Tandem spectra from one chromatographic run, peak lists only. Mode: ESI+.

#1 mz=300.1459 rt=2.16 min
92.9796(12)
93.0559(19)
93.0770(8)
93.1000(6)
106.0640(100)
108.9766(6)
147.0505(6)
177.1586(6)
178.0860(17)
191.1715(10)
254.1005(12)
264.1205(10)
272.0811(23)
300.1449(25)

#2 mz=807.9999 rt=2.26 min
56.9718(8)
86.0995(10)
104.1027(21)
141.0563(9)
235.2715(33)
248.9326(12)
488.2586(13)
533.5117(20)
546.3521(49)
554.5981(10)
573.3130(8)
574.4826(7)
775.7252(8)
808.0055(100)

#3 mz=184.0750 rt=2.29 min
42.0342(51)
42.0526(28)
50.9897(15)
58.0669(100)
67.0606(14)
106.0684(40)
124.9941(72)
181.8178(13)

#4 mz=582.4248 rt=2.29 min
104.1078(27)
123.1474(5)
184.0718(100)
184.1756(6)
184.2053(5)
253.2599(5)
258.1097(7)
408.2425(4)
505.8484(8)
506.3466(23)
524.3739(53)
525.0028(4)
525.1353(5)
528.3420(6)

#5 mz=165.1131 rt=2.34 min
40.0138(49)
42.0324(24)
66.0325(100)
66.0652(14)
71.9773(12)
93.8961(10)
107.0550(22)
124.0856(19)
148.0754(26)

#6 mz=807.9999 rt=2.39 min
67.0640(5)
237.1968(5)
415.1855(13)
415.8016(6)
477.7614(6)
488.3660(7)
563.9730(19)
657.5557(17)
675.9829(11)
749.3364(7)
757.7220(8)
799.0632(9)
801.2740(6)
807.9935(100)

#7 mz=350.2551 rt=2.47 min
69.0688(11)
87.0252(24)
87.0613(52)
88.0620(71)
88.1077(11)
89.0415(18)
103.0507(46)
115.0953(100)
174.0601(16)
175.0930(39)
199.0724(10)
201.0571(10)
230.1806(9)
345.1339(57)

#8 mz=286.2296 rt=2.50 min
67.0520(20)
69.0677(30)
69.0954(14)
78.0370(21)
85.0253(29)
91.0501(31)
105.0670(100)
107.0820(25)
108.0739(30)
135.0816(33)
142.0774(22)
147.1357(16)
166.0686(24)
173.1293(18)

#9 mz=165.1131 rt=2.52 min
47.0610(12)
47.9716(11)
69.0423(100)
69.0580(48)
96.9914(11)
104.0449(11)
124.0770(44)
125.0349(11)
125.0926(14)
132.9937(11)
157.8445(10)

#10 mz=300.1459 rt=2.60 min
45.0345(7)
56.0263(5)
59.0463(7)
70.0635(21)
90.0450(8)
93.0619(15)
106.0647(100)
106.9627(5)
146.8680(4)
147.0244(12)
150.0386(8)
177.1202(4)
206.8398(3)
261.8235(3)

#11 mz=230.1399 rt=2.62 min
52.0369(8)
66.0308(100)
74.0115(16)
75.8737(8)
83.1028(12)
91.0558(29)
104.0531(36)
107.1007(11)
119.9838(11)
167.8719(14)
189.1256(17)
201.0242(8)
213.1081(18)

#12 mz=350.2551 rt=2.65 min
59.0313(30)
59.0607(6)
59.9027(13)
61.0078(8)
87.0616(100)
144.0518(5)
236.0608(9)
236.0928(6)
238.2155(4)
255.8169(5)
279.9834(6)
283.8127(5)
339.2321(5)
347.3737(4)

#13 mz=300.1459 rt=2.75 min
91.0504(7)
93.0598(13)
94.0566(11)
106.0639(100)
106.1036(11)
118.9974(7)
156.8500(5)
159.0822(13)
162.0599(6)
176.8148(4)
237.1179(9)

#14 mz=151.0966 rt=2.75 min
44.3549(56)
79.6779(56)
93.8332(51)
120.8704(75)
127.5658(46)
128.5166(44)
134.2258(100)
140.8097(51)
143.5701(42)
144.4868(66)

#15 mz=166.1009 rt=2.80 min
40.9711(18)
42.0405(38)
57.9250(11)
83.0582(18)
83.0838(18)
105.0532(26)
124.0864(100)
143.0892(10)
162.9592(13)

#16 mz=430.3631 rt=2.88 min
45.0449(100)
108.0853(9)
109.1001(31)
144.9010(9)
174.1440(10)
201.1048(14)
201.1383(16)
218.0463(8)
223.0737(9)
228.9047(13)
264.9089(11)
318.7313(9)
318.8862(12)
422.2614(9)

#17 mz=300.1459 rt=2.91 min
45.0343(18)
45.0522(9)
93.0576(43)
106.0585(100)
108.9733(13)
122.0576(15)
123.0898(18)
148.0209(10)
151.0962(25)
176.9752(14)
185.2064(8)
208.0554(15)
208.1003(11)
228.0983(34)

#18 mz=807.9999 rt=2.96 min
107.0429(6)
184.0614(14)
236.9573(13)
275.1591(4)
338.9999(7)
345.3538(4)
543.9428(5)
559.0994(5)
626.2496(9)
644.1748(5)
675.9539(9)
702.5875(6)
737.0239(6)
808.0043(100)

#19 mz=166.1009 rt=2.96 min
43.0328(59)
67.0249(55)
67.0499(29)
83.0807(26)
86.0972(100)
124.0756(82)

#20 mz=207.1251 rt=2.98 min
57.0713(24)
80.0615(24)
133.9069(100)
148.0783(62)
172.0067(25)
181.9923(26)
182.2093(26)
202.2396(24)
203.0669(22)

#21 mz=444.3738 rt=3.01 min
45.0325(100)
59.0626(22)
59.0776(24)
145.0955(53)
149.1299(15)
163.0769(26)
193.7774(13)
201.1953(11)
228.1352(45)
235.1933(12)
244.8662(11)
276.2720(12)
346.1437(13)
381.3652(11)

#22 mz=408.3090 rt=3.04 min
66.0071(100)
66.0432(28)
66.0736(29)
109.8662(42)
109.8907(30)
146.0749(67)
160.1629(22)
178.1093(20)
206.1616(19)
223.8377(23)
241.1460(19)
247.9996(38)
292.2835(20)
311.2842(19)

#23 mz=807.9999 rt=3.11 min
196.0552(4)
214.2283(4)
236.7872(4)
284.9166(6)
291.8704(6)
297.1141(4)
328.0069(5)
377.0689(11)
479.9995(4)
486.5025(5)
518.1709(4)
525.8717(6)
547.4268(6)
808.0059(100)

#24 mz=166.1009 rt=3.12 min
52.9108(10)
54.0372(100)
66.8905(12)
71.0691(16)
83.0618(15)
96.0016(16)
121.0721(15)

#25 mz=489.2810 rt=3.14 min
90.9766(100)
91.0523(9)
147.0797(10)
147.1360(11)
158.8694(11)
172.8876(9)
176.2268(8)
222.0910(14)
248.0929(8)
347.2561(8)
409.1277(9)
421.2863(81)
421.4713(8)
448.5306(8)

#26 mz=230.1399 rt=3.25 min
45.9216(16)
105.0496(34)
118.0581(17)
124.1025(29)
136.0701(29)
137.0650(20)
137.1017(22)
148.0808(16)
171.0772(100)
171.1184(20)
191.9187(22)
213.1117(39)
213.1487(18)
230.1423(44)

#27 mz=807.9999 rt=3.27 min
63.9216(5)
213.1141(40)
213.1818(7)
310.9526(6)
417.1570(7)
442.4201(5)
548.4349(5)
558.2598(7)
646.2731(5)
658.5082(8)
692.0298(6)
696.7371(6)
772.1152(6)
807.9991(100)

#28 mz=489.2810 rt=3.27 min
80.9528(27)
104.9870(68)
124.1153(100)
136.1455(22)
165.2106(22)
190.1548(33)
268.1435(22)
297.9846(23)
331.7415(33)
341.1429(20)
360.2075(53)
373.1986(44)
421.3034(25)
462.5295(23)

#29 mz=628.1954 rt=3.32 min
73.0523(30)
87.0494(11)
132.9146(9)
156.9302(13)
205.1154(9)
207.0295(17)
223.0592(23)
223.1051(8)
266.9926(9)
281.0598(43)
341.0144(20)
355.0724(100)
371.0928(25)
482.4960(11)

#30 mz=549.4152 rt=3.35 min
45.0362(100)
57.0689(22)
71.0823(11)
71.1032(12)
89.0625(48)
89.0876(14)
117.0931(25)
133.0948(48)
133.1352(12)
177.1158(7)
248.7490(11)
257.0394(8)
258.8062(8)
455.9883(7)

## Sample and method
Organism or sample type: Rattus norvegicus
Study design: Rats were fed diets differing in starch type (control amylopectin starch, high-amylose resistant starch, whole grain waxy flour, whole grain high-amylose flour). Plasma metabolites, especially indoles and bile salts that gut microbiota may modify, were profiled by mass spectrometry.
Material: plasma
Treatment: control diet (Amioca starch, no resistant starch)
Method: lipidomics CSH MS/MS positive
Group: pooled sample per diet group
Dataset: Metabolomics Workbench ST000343 - GNPS - Modification of metabolites by gut microbiota in response to diet
